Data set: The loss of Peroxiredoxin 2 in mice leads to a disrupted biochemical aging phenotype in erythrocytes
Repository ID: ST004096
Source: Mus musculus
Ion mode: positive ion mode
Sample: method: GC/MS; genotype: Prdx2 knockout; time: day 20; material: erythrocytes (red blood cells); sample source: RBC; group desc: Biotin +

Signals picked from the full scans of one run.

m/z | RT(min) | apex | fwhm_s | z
96.1 | 6.46 | 2.4e5 | 2 | -
54.2 | 6.46 | 2.2e5 | 1 | -
58.2 | 6.46 | 2.1e5 | 2 | -
70.1 | 6.46 | 2.1e5 | 2 | -
82.2 | 6.46 | 1.8e5 | 1 | -
195.1 | 6.46 | 1.7e5 | 1 | -
84.2 | 6.46 | 1.4e5 | 2 | -
223.1 | 6.46 | 1.4e5 | 2 | -
71.3 | 6.46 | 1.4e5 | 2 | -
110.2 | 6.46 | 1.3e5 | 2 | -
57.2 | 6.46 | 1.3e5 | 2 | -
55.2 | 6.46 | 1.3e5 | 2 | -
133.2 | 6.46 | 1.3e5 | 3 | -
83.1 | 6.46 | 9.8e4 | 2 | -
190.8 | 6.46 | 9.2e4 | 2 | -
117.1 | 6.46 | 8.8e4 | 1 | -
343.8 | 6.46 | 8.6e4 | 2 | -
427.6 | 6.46 | 8.5e4 | 2 | -
80.1 | 6.46 | 7.7e4 | 1 | -
152.3 | 6.46 | 7.6e4 | 2 | -
53.1 | 6.46 | 7.2e4 | 2 | -
339.0 | 6.46 | 6.7e4 | 2 | -
300.0 | 6.46 | 6.4e4 | 2 | -
339.9 | 6.46 | 2.9e5 | 1 | -
148.1 | 6.46 | 2.8e5 | 2 | -
327.1 | 6.46 | 2.3e5 | 2 | 1
324.3 | 6.46 | 2.2e5 | 1 | -
191.2 | 6.46 | 1.7e5 | 2 | -
294.9 | 6.46 | 1.4e5 | 1 | 1
149.2 | 6.46 | 1.4e5 | 1 | 1
59.2 | 6.46 | 1.4e5 | 2 | -
267.3 | 6.46 | 1.3e5 | 1 | -
193.1 | 6.46 | 1.2e5 | 2 | -
338.4 | 6.46 | 9.6e4 | 2 | -
194.2 | 6.46 | 9.1e4 | 1 | -
145.5 | 6.46 | 8.8e4 | 2 | -
311.2 | 6.46 | 8.0e4 | 1 | -
249.1 | 6.46 | 7.9e4 | 1 | -
427.9 | 6.46 | 7.6e4 | 2 | -
81.1 | 6.46 | 6.9e4 | 2 | -
